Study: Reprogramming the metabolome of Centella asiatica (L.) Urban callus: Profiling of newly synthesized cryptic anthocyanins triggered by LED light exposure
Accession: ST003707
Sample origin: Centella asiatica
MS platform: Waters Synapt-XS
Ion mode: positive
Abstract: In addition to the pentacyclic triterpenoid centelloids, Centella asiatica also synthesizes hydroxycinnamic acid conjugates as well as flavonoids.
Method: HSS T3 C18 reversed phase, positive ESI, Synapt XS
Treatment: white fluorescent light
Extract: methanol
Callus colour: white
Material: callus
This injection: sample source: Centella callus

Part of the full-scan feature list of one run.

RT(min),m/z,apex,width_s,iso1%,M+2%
8.22,247.188,3.5e2,6,-,-
8.22,187.143,2.4e2,5,-,-
8.22,318.209,2.2e2,2,-,-
8.22,158.975,1.9e2,1,-,-
8.23,465.301,2.6e2,2,74,-
8.25,317.169,1.9e2,2,-,-
8.25,388.292,4.8e2,2,-,-
8.25,371.260,2.8e2,2,-,-
8.26,392.140,4.0e2,3,-,-
8.26,354.316,2.2e2,7,-,-
8.26,760.295,4.0e2,2,51,-
8.26,158.075,2.3e2,2,-,-
8.27,416.194,6.5e2,3,-,-
8.27,438.312,2.8e2,2,-,-
8.27,204.083,5.0e2,2,-,-
8.27,421.150,4.9e2,3,-,-
8.27,245.081,2.1e2,1,-,-
8.27,470.208,5.5e2,1,-,-
8.27,224.152,3.2e2,2,-,-
8.27,195.084,2.7e2,1,-,-
8.27,436.156,2.5e2,2,43,-
8.27,199.197,2.4e2,4,-,-
8.27,575.231,2.3e2,2,48,-
8.27,738.226,2.2e2,5,-,-
8.27,430.206,2.0e2,2,-,-
8.27,638.192,1.9e2,1,-,-
8.28,436.170,3.0e2,2,-,-
8.28,552.181,2.7e2,3,33,-
8.28,329.186,1.9e2,1,-,-
8.28,470.201,5.5e2,2,42,-
8.29,606.256,4.2e2,3,-,-
8.29,580.192,3.8e2,6,-,-
8.29,645.243,2.6e2,2,-,-
8.29,738.247,4.0e2,3,36,17
8.29,296.139,2.0e2,3,-,-
8.30,409.148,2.2e2,4,-,-
8.31,224.149,3.8e2,2,-,-
8.31,823.275,2.0e2,2,-,-
8.32,170.133,4.3e2,3,-,-
8.32,646.276,2.5e2,2,-,-
8.32,354.322,2.1e2,3,-,-
8.33,334.206,2.9e2,2,-,-
8.33,403.199,4.4e2,3,-,-
8.33,209.146,3.9e2,3,-,-
8.33,822.305,2.2e2,3,-,-
8.33,470.204,6.6e2,3,-,-
8.34,227.161,4.8e2,2,-,-
8.34,581.204,2.7e2,2,-,-
8.35,194.136,2.2e2,13,-,-
8.35,652.224,2.8e2,3,40,-
8.35,187.145,2.3e2,11,-,-
8.35,251.092,4.6e2,2,-,-
8.35,713.221,4.2e2,3,39,13
8.35,280.123,2.9e2,8,-,-
8.35,527.172,2.1e2,1,-,-
8.36,435.170,4.1e2,2,44,-
8.36,331.149,3.9e2,3,-,-
8.36,471.212,2.6e2,2,-,-
8.36,435.174,4.4e2,3,41,-
8.36,453.189,4.4e2,2,30,-
8.36,471.195,3.8e2,2,-,-
8.36,224.149,3.2e2,4,-,-
8.36,191.011,2.2e2,8,-,-
8.37,284.596,2.8e2,1,-,-
8.37,679.243,3.0e2,3,-,-
8.37,596.275,2.1e2,3,-,-
8.37,648.264,1.9e2,2,-,-
8.38,642.299,5.7e2,3,38,-
8.38,354.317,2.7e2,3,-,-
8.38,612.285,2.0e2,2,-,-
8.38,289.073,2.7e2,2,-,-
8.38,253.142,1.9e2,2,-,-
8.39,536.160,4.5e2,16,-,-
8.39,289.184,2.4e2,2,-,-
8.39,565.244,1.9e2,1,-,-
8.39,647.259,5.4e2,2,-,-
8.40,495.266,5.1e2,2,22,-
8.40,909.293,4.3e2,2,39,-
8.40,638.183,2.0e2,3,-,-
8.40,390.242,2.9e2,4,-,-
8.40,824.262,2.8e2,2,-,-
8.40,282.124,3.3e2,2,-,-
8.41,369.148,2.1e2,3,-,-
8.42,536.178,2.8e2,4,-,-
8.42,580.204,1.9e2,3,-,-
8.42,426.181,4.0e2,2,-,-
8.42,247.190,3.5e2,13,-,-
8.42,301.166,2.2e2,3,-,-
8.42,444.186,2.0e2,2,-,-
8.42,549.182,4.3e2,3,-,-
8.42,551.234,4.0e2,3,36,34
8.43,636.203,3.7e2,2,-,-
8.43,530.238,2.3e2,2,-,-
8.43,457.223,4.9e2,2,-,-
8.43,227.161,3.5e2,3,-,-
8.43,666.306,2.3e2,3,-,-
8.43,224.150,3.5e2,13,-,-
8.43,448.168,2.4e2,2,-,-
8.44,727.242,3.2e2,3,38,-
8.44,171.165,3.0e2,27,-,-
8.44,727.224,2.8e2,1,-,-
8.45,448.160,2.4e2,3,-,-
8.45,603.188,2.8e2,3,-,-
8.45,360.224,2.8e2,3,-,-
8.47,163.054,4.4e2,3,-,-
8.47,181.066,2.2e2,2,-,-
8.47,251.092,2.6e2,3,-,-
8.48,358.148,2.1e2,1,-,-
8.48,280.122,3.2e2,9,-,-
8.49,299.146,2.7e2,2,-,-
8.49,251.096,2.6e2,2,-,-
8.49,549.183,2.3e2,1,-,-
8.49,579.207,2.1e2,1,-,-
8.49,195.119,2.6e2,2,-,-
8.49,373.114,2.2e2,1,-,-
8.49,445.170,2.1e2,1,-,-
8.49,404.186,2.0e2,2,-,-
8.49,409.152,2.0e2,1,-,-
8.50,649.282,2.5e2,2,-,-
8.50,338.238,4.5e2,3,-,-
8.51,538.193,2.6e2,2,-,-
8.51,538.168,3.6e2,3,27,-
8.51,163.052,3.5e2,4,-,-
8.51,448.175,2.0e2,2,-,-
8.51,448.160,1.9e2,3,-,-
8.52,423.126,5.0e2,2,-,-
8.52,195.124,2.2e2,2,-,-
8.53,483.185,4.1e2,2,24,-
8.53,483.201,4.6e2,2,-,-
8.53,636.207,2.9e2,3,-,-
8.53,549.176,2.8e2,4,-,-
8.54,163.091,4.9e2,3,-,-
8.54,360.226,4.7e2,3,35,-
8.55,200.007,3.2e2,9,-,-
8.55,478.235,2.2e2,3,46,-
8.55,354.315,2.5e2,5,-,-
8.55,908.294,2.2e2,3,56,28
8.56,443.193,6.5e2,2,29,-
8.56,448.224,2.9e2,2,-,-
8.56,822.285,2.8e2,4,-,-
8.56,429.226,2.2e2,2,-,-
8.56,191.010,2.2e2,10,-,-
8.57,247.192,3.0e2,2,-,-
8.57,453.179,2.8e2,2,-,-
8.58,187.146,2.2e2,3,-,-
8.58,200.008,2.9e2,9,-,-
8.58,536.155,2.8e2,8,-,-
8.58,405.120,2.6e2,4,-,-
8.59,438.151,2.1e2,2,-,-
8.59,177.071,6.0e2,3,-,-
8.59,195.082,3.7e2,3,-,-
8.59,252.195,3.8e2,1,-,-
8.59,906.275,2.0e2,3,54,-
8.60,477.146,5.3e2,3,-,-
8.60,536.168,3.4e2,4,-,-
8.60,227.162,2.0e2,1,-,-
8.61,456.156,3.4e2,2,-,-
8.61,432.323,5.9e2,2,35,-
8.61,415.292,2.4e2,2,-,-
8.62,724.194,2.8e2,3,42,-
8.62,447.219,3.2e2,3,-,-
8.63,467.135,2.4e2,2,-,-
8.64,280.123,2.3e2,4,-,-
8.64,530.240,2.9e2,3,-,-
8.65,247.190,3.5e2,23,-,-
8.65,754.313,2.8e2,2,69,-
8.66,280.121,2.4e2,3,-,-
8.66,194.136,3.0e2,5,-,-
8.66,252.194,5.7e2,2,-,-
8.67,661.237,3.9e2,2,-,-
8.67,163.054,2.0e2,2,-,-
8.67,360.225,3.8e2,8,-,-
8.67,517.184,3.6e2,3,-,-
8.67,440.163,2.0e2,3,-,-
8.68,499.171,3.6e2,2,40,-
8.68,481.177,2.4e2,3,-,-
8.68,425.173,2.6e2,2,-,-
8.69,481.186,1.9e2,1,-,-
8.69,679.251,6.6e2,3,46,-
8.69,354.318,2.6e2,10,-,-
8.70,553.204,2.8e2,3,-,-
8.70,536.161,2.8e2,3,-,-
8.71,722.187,2.6e2,2,-,-
8.72,505.171,2.3e2,4,-,-
8.72,423.131,3.4e2,3,-,-
8.72,193.105,4.5e2,5,-,-
8.72,754.316,4.3e2,2,48,24
8.72,593.205,2.2e2,6,-,-
8.72,163.056,2.1e2,4,-,-
8.73,536.155,3.7e2,1,-,-
8.73,360.231,3.1e2,2,-,-
8.73,738.223,3.0e2,1,45,-
8.73,649.276,2.0e2,3,59,-
8.73,739.245,2.0e2,3,-,-
8.73,259.135,2.6e2,2,-,-
8.74,380.148,2.0e2,3,-,-
8.74,280.125,2.6e2,3,-,-
8.74,603.188,2.0e2,2,55,-
8.75,224.149,4.2e2,9,-,-
8.75,200.006,4.1e2,4,-,-
8.75,476.235,2.1e2,3,-,-
8.75,179.086,2.0e2,2,-,-
8.75,194.132,1.9e2,3,-,-
8.76,373.144,5.4e2,2,-,-
8.76,187.143,2.5e2,13,-,-
8.76,404.194,4.8e2,3,-,-
8.76,910.309,4.5e2,1,-,-
8.76,369.151,4.1e2,2,32,-
8.76,368.188,3.4e2,1,-,-
8.76,533.235,2.5e2,3,-,-
8.76,200.009,2.4e2,2,-,-
8.77,209.146,2.7e2,2,-,-
8.77,979.213,2.4e2,3,-,-
8.78,502.109,2.0e2,1,-,-
8.78,979.262,2.3e2,3,-,-
8.79,328.258,3.7e2,3,-,-
8.79,979.238,2.9e2,3,55,-
8.79,508.230,3.6e2,3,46,-
8.80,799.225,3.6e2,3,-,-
8.80,799.255,2.8e2,3,-,-
8.80,224.149,3.3e2,12,-,-
8.80,171.166,2.8e2,11,-,-
8.81,567.329,3.1e2,3,-,-
8.82,536.164,2.4e2,7,-,-
8.82,243.138,2.9e2,2,-,-
8.83,354.319,3.9e2,6,-,-
8.84,567.181,3.2e2,2,-,-
8.85,280.119,2.7e2,3,-,-
8.85,199.198,2.1e2,10,-,-
8.86,487.131,3.1e2,2,-,-
8.86,548.173,2.0e2,3,-,-
8.87,522.252,2.3e2,3,-,-
8.87,722.209,2.0e2,5,-,-
8.88,650.217,3.4e2,3,33,-
8.88,687.313,2.2e2,2,44,-
8.89,851.332,2.3e2,2,32,-
8.89,280.127,3.1e2,2,-,-
8.89,477.144,3.0e2,2,-,-
8.89,505.164,2.4e2,9,48,-
8.89,354.315,2.3e2,2,-,-
8.90,177.073,3.3e2,3,-,-
8.90,500.174,2.1e2,3,-,-
8.90,191.014,2.1e2,6,-,-
8.90,177.070,3.1e2,2,-,-
8.90,500.162,2.2e2,3,-,-
8.91,472.188,4.4e2,2,27,-
8.91,476.353,5.5e2,2,-,-
8.91,481.307,2.0e2,2,-,-
8.92,548.164,2.4e2,2,-,-
8.92,548.171,2.9e2,8,-,-
8.93,600.323,6.4e2,2,28,-
8.93,200.007,2.6e2,9,-,-
8.93,171.165,3.0e2,9,-,-
8.93,417.181,2.5e2,3,-,-
8.93,417.191,2.2e2,2,-,-
8.94,605.278,3.9e2,2,-,-
8.94,280.122,2.7e2,12,-,-
8.94,649.271,2.6e2,1,47,-
8.95,503.241,3.2e2,3,-,-
8.95,354.311,2.6e2,2,-,-
8.95,566.233,2.4e2,4,-,-
8.95,566.218,2.0e2,3,-,-
8.96,191.010,2.2e2,5,-,-
8.96,231.143,2.0e2,2,-,-
8.96,736.213,3.0e2,3,-,-
8.96,286.179,3.6e2,3,-,-
8.96,922.292,3.3e2,3,60,-
8.96,736.226,2.3e2,2,-,-
8.97,765.263,4.3e2,3,34,-
8.97,286.183,3.9e2,3,32,-
8.97,548.159,2.8e2,2,-,-
8.97,355.202,2.4e2,2,-,-
8.97,922.310,4.2e2,3,48,-
8.97,660.287,2.5e2,4,38,-
8.98,747.260,2.2e2,2,-,-
8.98,536.156,2.2e2,4,-,-
8.98,174.145,1.9e2,3,-,-
8.99,171.165,3.5e2,14,-,-
8.99,328.255,2.0e2,2,-,-
9.00,548.680,2.3e2,4,-,-
9.00,194.135,2.4e2,13,-,-
9.01,836.353,2.1e2,3,-,-
9.01,170.112,1.9e2,3,-,-
9.01,187.144,3.8e2,5,-,-
9.01,460.238,3.7e2,3,22,-
9.01,837.293,3.6e2,4,49,-
9.01,469.163,2.3e2,2,-,-
9.01,460.223,5.3e2,2,-,-
9.01,489.281,2.4e2,2,-,-
9.01,200.010,2.4e2,5,-,-
9.02,466.182,2.2e2,2,-,-
9.02,491.158,2.1e2,2,-,-
9.03,548.169,2.8e2,2,-,-
9.03,545.276,3.1e2,2,-,-
9.03,649.265,3.6e2,3,-,-
9.03,289.182,2.7e2,3,-,-
9.04,649.276,3.7e2,2,-,-
9.04,475.230,2.0e2,2,-,-
9.05,574.139,2.9e2,1,-,-
9.05,554.170,2.8e2,1,46,-
9.06,355.208,4.2e2,2,30,-
9.06,359.169,3.3e2,3,-,-
9.06,354.210,5.4e2,2,-,-
9.07,163.054,6.3e2,3,-,-
9.07,355.134,2.0e2,1,-,-
9.08,194.136,2.1e2,4,-,-
9.08,357.131,1.9e2,2,-,-
9.09,519.187,2.7e2,3,-,-
9.09,187.146,2.2e2,3,-,-
9.09,351.140,2.1e2,2,-,-
9.09,914.318,1.9e2,2,-,-
9.09,426.181,2.4e2,3,29,-
9.09,533.249,3.7e2,2,29,-
9.09,204.088,2.7e2,2,-,-
9.10,236.116,5.8e2,3,-,-
9.10,444.135,6.8e2,3,-,-
9.10,783.212,6.3e2,2,-,-
9.10,186.071,5.1e2,2,-,-
9.10,693.303,5.1e2,3,39,-
9.10,534.344,4.8e2,8,-,-
9.10,618.189,2.5e2,4,47,-
9.10,784.205,2.0e2,2,-,-
9.10,784.240,2.0e2,2,-,-
9.11,400.152,2.4e2,3,-,-
9.11,595.190,2.2e2,3,32,-
9.11,643.233,3.2e2,2,41,-
9.11,280.124,3.0e2,15,-,-
9.11,702.311,3.0e2,2,-,-
9.11,535.345,2.4e2,5,-,-
9.11,595.201,2.0e2,3,-,-
9.12,618.177,3.0e2,1,22,-
9.12,354.318,3.0e2,16,-,-
9.12,535.160,5.8e2,7,32,-
9.12,804.256,2.9e2,3,-,-
9.12,556.312,2.3e2,3,-,-
9.13,643.221,4.2e2,3,-,-
9.13,247.192,4.0e2,4,-,-
9.13,804.289,2.7e2,3,55,-
9.13,412.214,2.3e2,2,-,-
9.13,523.289,2.1e2,2,-,-
9.13,351.200,3.2e2,3,-,-
9.13,187.141,2.7e2,1,-,-
9.13,412.222,2.6e2,2,-,-
9.13,191.009,2.4e2,7,-,-
9.13,200.006,2.7e2,11,-,-
9.13,158.975,1.9e2,2,-,-
9.14,174.144,2.1e2,7,-,-
9.14,548.675,2.0e2,4,-,-
9.14,650.206,2.0e2,3,-,-
9.15,224.154,2.3e2,3,-,-
9.15,693.280,2.1e2,2,-,-
9.15,347.183,4.3e2,2,-,-
9.15,289.182,3.3e2,2,-,-
9.15,548.168,3.0e2,6,52,-
9.16,435.128,2.0e2,2,-,-
9.16,650.231,2.0e2,3,63,-
9.16,693.255,2.1e2,3,-,-
9.16,348.309,2.0e2,4,-,-
9.16,187.142,2.0e2,1,-,-
9.16,585.181,4.2e2,2,-,-
9.16,520.388,2.7e2,2,-,-
9.17,503.264,4.3e2,3,-,-
9.17,204.124,3.3e2,3,-,-
9.17,520.378,2.8e2,3,-,-
9.17,194.137,2.0e2,7,-,-
9.17,355.140,4.3e2,3,-,-
9.17,600.329,2.7e2,3,40,-
9.17,600.310,2.5e2,1,-,-
9.17,280.121,2.4e2,4,-,-
9.18,604.202,3.1e2,1,42,-
9.18,679.253,2.1e2,2,43,-
9.19,535.152,3.8e2,3,-,-
9.19,679.235,2.3e2,2,-,-
9.19,354.323,2.3e2,2,-,-
9.20,539.164,5.3e2,3,-,-
9.21,319.105,2.6e2,3,-,-
9.21,679.241,2.7e2,2,-,-
9.21,1050.375,2.2e2,3,68,-
9.21,536.157,1.9e2,5,41,-
9.21,1055.374,2.5e2,3,54,-
9.21,1050.407,2.1e2,2,-,-
9.22,679.231,3.0e2,2,-,-
9.22,402.169,2.2e2,2,-,-
9.22,337.126,5.2e2,1,-,-
9.22,224.150,3.5e2,15,-,-
9.22,1055.341,2.6e2,3,67,-
9.22,520.186,2.5e2,3,-,-
9.22,1033.328,2.4e2,2,-,-
9.22,625.218,2.0e2,3,-,-
9.23,521.174,2.4e2,2,-,-
9.23,280.124,3.0e2,13,-,-
9.23,304.082,1.9e2,3,-,-
9.24,1119.360,2.0e2,2,56,-
9.24,1119.341,1.9e2,2,-,-
9.24,552.158,4.7e2,3,29,-
9.24,337.121,2.7e2,2,-,-
9.25,497.213,6.1e2,2,-,-
9.25,625.177,3.8e2,1,36,-
9.25,319.169,3.9e2,3,-,-
9.25,635.266,3.8e2,3,42,-
